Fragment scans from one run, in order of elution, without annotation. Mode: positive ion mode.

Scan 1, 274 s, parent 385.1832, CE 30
88.112	90
97.065	92
109.065	100
123.043	75
367.225	69

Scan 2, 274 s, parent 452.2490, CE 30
89.060	90
102.091	71
120.057	71
123.117	56
133.086	100
202.108	42
239.148	52
250.803	47
279.116	37

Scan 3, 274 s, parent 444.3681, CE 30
59.060	91
88.112	100
89.207	54
97.779	44

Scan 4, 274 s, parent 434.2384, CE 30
56.114	36
57.706	34
74.096	53
88.112	100
110.735	37
138.350	36
141.186	36
165.460	33

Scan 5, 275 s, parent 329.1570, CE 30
51.733	88
100.708	95
128.555	93
311.764	100

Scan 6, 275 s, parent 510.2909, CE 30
56.946	59
59.060	67
88.112	100
95.085	68
149.196	63
276.279	92
334.131	68

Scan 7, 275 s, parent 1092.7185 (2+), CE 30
166.159	16
184.169	42
202.107	18
285.181	15
385.269	24
467.351	12
668.447	11
801.036	11
901.082	10
901.583	13
942.128	10
942.623	17
943.125	10
1043.170	8
1092.727	100
1718.114	10
1719.091	13
2002.276	11

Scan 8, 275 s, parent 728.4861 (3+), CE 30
166.158	23
184.073	100
184.169	45
202.107	46
285.182	23
334.726	25
375.766	37
476.319	68
476.818	32
517.354	36
617.906	44
618.406	31
628.752	33
868.550	46
1001.141	40
1001.638	38
1151.737	32
1152.730	23

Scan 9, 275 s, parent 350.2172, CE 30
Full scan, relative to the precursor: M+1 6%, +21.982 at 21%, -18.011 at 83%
74.534	92
97.065	92
145.057	100
164.051	99

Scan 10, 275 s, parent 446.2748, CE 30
59.060	47
62.955	32
88.112	100
102.128	45
187.943	34
219.196	30
393.133	34

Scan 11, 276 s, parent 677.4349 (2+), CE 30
166.159	27
184.073	12
202.108	10
284.187	9
367.259	14
385.270	8
476.318	8
567.364	8
658.945	100
659.446	81
659.949	34
677.435	14
850.543	8
868.550	8
1133.733	14
1134.725	10
1151.737	22
1152.726	14

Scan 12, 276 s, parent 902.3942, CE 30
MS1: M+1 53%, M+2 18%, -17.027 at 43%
102.091	4
119.085	12
184.073	100
202.108	5
649.210	5
689.244	4
767.290	8
807.325	7
885.369	11

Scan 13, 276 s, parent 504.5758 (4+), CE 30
202.108	81
216.124	65
284.184	38
284.685	44
285.187	35
318.215	21
334.726	57
391.744	28
412.273	25
412.614	22
468.699	22
485.286	51
504.576	100
567.360	22
576.369	34
611.715	23
699.408	25
960.333	22

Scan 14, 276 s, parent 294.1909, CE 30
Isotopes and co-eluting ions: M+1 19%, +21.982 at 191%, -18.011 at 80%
57.660	88
79.722	100
221.117	100
253.103	92

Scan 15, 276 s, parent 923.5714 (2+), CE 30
166.158	21
184.073	20
202.107	28
216.123	100
217.127	12
285.183	27
298.201	34
392.246	17
485.286	18
499.301	16
533.835	19
675.421	14
716.466	17
817.013	20
925.075	18
982.589	12
1266.762	12
1549.955	25

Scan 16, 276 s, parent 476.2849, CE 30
59.060	70
59.951	49
88.112	100
263.938	50
360.911	47

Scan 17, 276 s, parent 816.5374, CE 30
86.096	4
184.073	100
816.526	3

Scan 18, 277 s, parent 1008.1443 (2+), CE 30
166.159	20
184.169	17
202.107	27
216.123	60
284.185	11
285.181	19
298.201	19
367.260	9
385.269	17
485.284	11
499.301	17
759.493	9
759.995	11
768.465	9
901.585	12
1008.146	100
1719.089	11
1833.125	11

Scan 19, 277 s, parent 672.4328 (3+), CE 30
202.107	47
216.123	68
284.185	19
284.684	14
285.182	24
334.728	16
375.767	17
476.317	25
485.286	30
533.332	22
533.834	16
601.395	14
672.433	100
768.459	15
859.549	18
860.054	16
868.552	18
917.063	17

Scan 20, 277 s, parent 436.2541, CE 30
71.085	13
77.099	10
99.044	11
149.023	100
167.034	15
215.797	10
283.872	9

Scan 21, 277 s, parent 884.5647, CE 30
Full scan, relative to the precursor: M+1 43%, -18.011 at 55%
119.085	28
184.073	100
377.054	3
571.162	5
649.213	9
689.243	11
729.278	3
767.293	8
807.321	11

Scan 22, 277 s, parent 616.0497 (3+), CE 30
159.066	12
184.073	13
202.107	31
216.123	100
217.126	14
285.182	17
391.743	32
426.273	16
432.783	19
485.284	19
533.331	24
544.678	31
545.013	30
616.052	55
699.408	20
774.974	20
775.487	18
982.579	16

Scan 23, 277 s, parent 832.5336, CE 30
184.073	100
185.077	3
649.445	4

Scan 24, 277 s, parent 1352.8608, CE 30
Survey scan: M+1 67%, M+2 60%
166.159	27
167.163	8
178.113	3
202.109	4
367.259	6
385.267	5
459.656	3
485.286	4
668.444	3
768.483	3
1235.803	4
1316.891	14
1317.885	100
1318.899	12
1322.254	3

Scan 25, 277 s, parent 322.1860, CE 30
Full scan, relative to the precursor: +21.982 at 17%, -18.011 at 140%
62.689	84
108.494	95
252.963	100
288.710	92
296.677	97

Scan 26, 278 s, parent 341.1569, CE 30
78.994	62
209.078	91
284.297	75
341.155	100

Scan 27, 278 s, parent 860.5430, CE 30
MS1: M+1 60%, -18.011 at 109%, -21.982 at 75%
184.073	100
185.076	4

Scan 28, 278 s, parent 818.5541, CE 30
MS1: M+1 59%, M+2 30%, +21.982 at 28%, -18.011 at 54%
86.096	3
184.073	100

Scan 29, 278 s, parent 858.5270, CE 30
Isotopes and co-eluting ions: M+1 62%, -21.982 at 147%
184.073	100

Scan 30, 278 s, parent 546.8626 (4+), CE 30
184.134	26
202.108	47
284.683	22
285.183	31
325.724	28
334.728	76
335.228	27
375.769	28
412.279	28
509.367	21
546.862	100
576.367	32
585.378	44
667.763	26
668.099	31
717.961	29
873.537	22
1776.721	21

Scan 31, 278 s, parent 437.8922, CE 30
59.060	52
62.974	39
89.059	56
133.086	58
149.024	100
169.120	37
395.059	42

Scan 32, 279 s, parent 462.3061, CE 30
88.112	100
117.106	44
207.126	52
208.931	54
284.687	51
407.425	51

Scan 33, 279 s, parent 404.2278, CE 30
81.070	34
88.112	100
123.116	48
206.808	37

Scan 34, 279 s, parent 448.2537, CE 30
70.932	21
88.112	100
99.044	34
134.885	21

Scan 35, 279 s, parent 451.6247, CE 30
59.060	100
99.044	55
120.058	60
123.117	49
133.085	47
233.996	38
265.916	35

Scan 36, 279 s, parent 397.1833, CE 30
52.254	92
73.290	92
76.216	98
82.121	87
101.284	94
154.066	98
170.426	85
215.448	100

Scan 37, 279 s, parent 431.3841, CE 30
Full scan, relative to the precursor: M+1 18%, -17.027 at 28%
52.058	57
54.073	62
59.060	100
88.112	94

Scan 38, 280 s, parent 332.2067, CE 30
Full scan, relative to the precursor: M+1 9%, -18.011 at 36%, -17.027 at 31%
58.308	82
88.112	100
138.692	91
169.085	85
228.312	96
314.170	92

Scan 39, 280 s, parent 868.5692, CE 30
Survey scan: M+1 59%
184.073	100
685.484	4

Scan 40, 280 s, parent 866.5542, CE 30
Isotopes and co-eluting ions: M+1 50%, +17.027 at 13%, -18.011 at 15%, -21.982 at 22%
184.073	100
185.077	3
683.468	8
807.465	4
866.553	5

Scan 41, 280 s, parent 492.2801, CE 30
59.061	24
102.127	100
199.166	20
311.753	27

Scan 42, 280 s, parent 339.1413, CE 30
58.048	100

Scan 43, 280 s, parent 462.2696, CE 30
58.063	35
63.956	29
88.112	100
99.044	34
102.128	31
124.868	31
175.863	33
202.107	39

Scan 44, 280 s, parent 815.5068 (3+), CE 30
184.073	100
184.169	5
185.077	11
202.108	10
216.123	15
285.182	6
385.270	3
401.848	3
548.344	4
641.821	3
815.509	26
946.879	3
1001.372	3
1074.670	3
1762.606	4

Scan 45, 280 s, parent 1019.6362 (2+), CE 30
162.565	22
164.533	26
166.159	57
172.433	24
184.169	53
222.473	24
253.829	25
298.202	38
467.349	24
1019.646	100
1612.704	29

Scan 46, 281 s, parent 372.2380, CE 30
59.060	35
63.677	33
88.112	100
128.755	32
147.071	42

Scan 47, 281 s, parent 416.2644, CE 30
88.112	100
119.086	48
124.066	27
358.738	32

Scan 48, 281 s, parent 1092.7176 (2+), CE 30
166.160	14
184.170	49
202.108	16
285.181	13
302.194	9
385.268	22
467.345	10
668.444	10
750.515	9
759.994	9
800.533	8
901.581	19
942.117	10
942.622	20
1042.656	9
1092.727	100
1719.102	10
2002.259	9

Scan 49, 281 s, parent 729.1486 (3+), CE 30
184.073	32
184.169	31
202.108	18
325.723	11
375.767	10
476.320	25
476.818	15
485.287	10
517.355	13
517.859	11
617.905	13
618.410	14
628.423	13
628.751	11
629.087	11
729.149	100
868.549	19
1151.737	14

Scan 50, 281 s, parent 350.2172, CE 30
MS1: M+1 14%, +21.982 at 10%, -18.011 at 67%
53.931	92
115.074	100
120.099	90
131.069	87

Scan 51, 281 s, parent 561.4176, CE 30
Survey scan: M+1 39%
63.632	7
69.146	7
88.112	100
91.461	7
98.286	7
286.939	6
388.480	7

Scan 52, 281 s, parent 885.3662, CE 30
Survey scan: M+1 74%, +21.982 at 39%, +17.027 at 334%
119.085	100
184.073	52
377.055	10
455.100	4
495.130	5
571.165	15
611.193	7
649.212	30
689.243	42
690.243	3
729.273	13
767.288	35
768.285	4
807.321	33
808.326	3
885.366	34

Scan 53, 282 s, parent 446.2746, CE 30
57.389	36
58.564	35
59.525	39
88.112	100
92.208	37
106.668	39
188.430	34
385.444	35

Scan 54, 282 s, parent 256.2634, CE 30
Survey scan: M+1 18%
59.614	15
89.091	15
112.838	15
146.550	16
238.150	16
256.263	100

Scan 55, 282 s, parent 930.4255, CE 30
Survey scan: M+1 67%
115.141	7
119.085	59
150.108	6
172.897	7
184.073	46
569.296	7
571.165	11
611.198	10
649.204	33
689.244	47
767.289	59
807.317	35
830.543	7
885.370	100
886.371	15

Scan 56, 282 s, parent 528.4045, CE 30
59.060	18
62.097	19
76.039	20
80.185	20
88.112	100
161.605	21
369.495	19

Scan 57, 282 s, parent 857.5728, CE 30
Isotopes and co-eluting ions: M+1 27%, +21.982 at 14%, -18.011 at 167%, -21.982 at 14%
184.073	100
185.076	5

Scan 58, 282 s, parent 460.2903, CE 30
88.112	65
119.086	100
125.033	34
135.080	36
248.937	30

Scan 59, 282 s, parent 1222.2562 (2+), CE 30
170.477	12
184.170	26
202.107	16
216.124	41
285.182	22
298.200	22
367.259	18
385.271	16
402.042	12
499.303	15
983.606	14
1022.436	14
1222.260	100
1522.794	14
1578.893	14
1837.131	16

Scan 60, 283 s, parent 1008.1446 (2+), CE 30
166.158	26
184.169	57
202.107	27
216.123	68
285.181	24
298.201	20
367.257	11
385.270	16
485.284	14
499.303	15
617.900	14
618.407	10
715.963	10
759.997	13
858.063	12
901.587	13
1008.146	100
1719.095	10

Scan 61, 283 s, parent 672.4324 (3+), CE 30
184.169	19
202.107	38
216.123	44
284.186	15
284.684	18
285.182	21
325.724	21
334.728	16
375.766	16
476.315	31
485.281	21
533.330	25
601.729	17
672.433	100
768.466	14
860.048	17
868.553	17
982.593	18

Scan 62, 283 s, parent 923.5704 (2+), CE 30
166.159	20
202.107	23
216.123	96
285.182	19
298.201	30
391.743	22
485.281	14
499.301	20
533.333	19
674.926	14
675.423	12
816.513	13
817.011	12
923.570	100
982.577	13
1265.764	15
1548.933	18
1549.934	15

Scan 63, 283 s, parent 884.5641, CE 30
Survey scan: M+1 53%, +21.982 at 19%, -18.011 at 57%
119.085	41
184.073	100
377.055	4
571.167	7
649.208	14
689.244	23
729.269	5
767.290	19
807.323	15

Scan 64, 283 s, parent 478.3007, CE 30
88.112	100
109.066	5
148.138	5
471.382	6

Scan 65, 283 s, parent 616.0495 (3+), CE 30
202.107	35
216.123	100
284.186	17
284.684	28
298.202	13
325.723	14
391.744	30
426.275	14
485.287	29
533.334	16
533.838	21
545.012	22
545.347	22
616.052	44
699.409	25
774.977	15
775.470	15
982.611	14

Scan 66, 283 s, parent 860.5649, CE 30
184.073	100
185.077	6
677.473	3

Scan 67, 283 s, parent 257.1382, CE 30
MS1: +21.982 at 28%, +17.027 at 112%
113.861	100

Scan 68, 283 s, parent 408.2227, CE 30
97.065	100
120.516	93
194.389	86

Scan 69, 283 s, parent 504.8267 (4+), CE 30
151.767	26
159.572	27
202.108	29
203.358	24
216.125	29
222.181	29
284.683	50
307.344	28
504.828	100
573.693	28
1330.874	31
1441.589	35

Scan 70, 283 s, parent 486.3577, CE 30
52.562	39
53.779	38
58.302	43
88.112	100
91.710	40
158.681	39
164.639	44
243.087	40
250.234	34

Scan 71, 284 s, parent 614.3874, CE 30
89.060	100
91.110	26
119.086	51
133.086	75

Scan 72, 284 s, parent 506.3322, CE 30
54.030	30
59.061	31
66.896	38
88.112	100
123.081	51

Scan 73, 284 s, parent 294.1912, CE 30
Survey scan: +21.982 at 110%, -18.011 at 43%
99.649	86
131.811	84
180.200	100
259.636	92

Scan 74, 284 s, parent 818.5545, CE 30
86.096	3
184.073	100

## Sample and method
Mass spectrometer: Thermo Orbitrap ID-X Tribrid
Sample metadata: method: positive mode lipidomics, C18; run type: pooled QC; material: Worms; chromatography: Reversed phase; Thermo Accucore Vanquish C18+ UHPLC (100 x 2.1mm, 1.5um)
Study: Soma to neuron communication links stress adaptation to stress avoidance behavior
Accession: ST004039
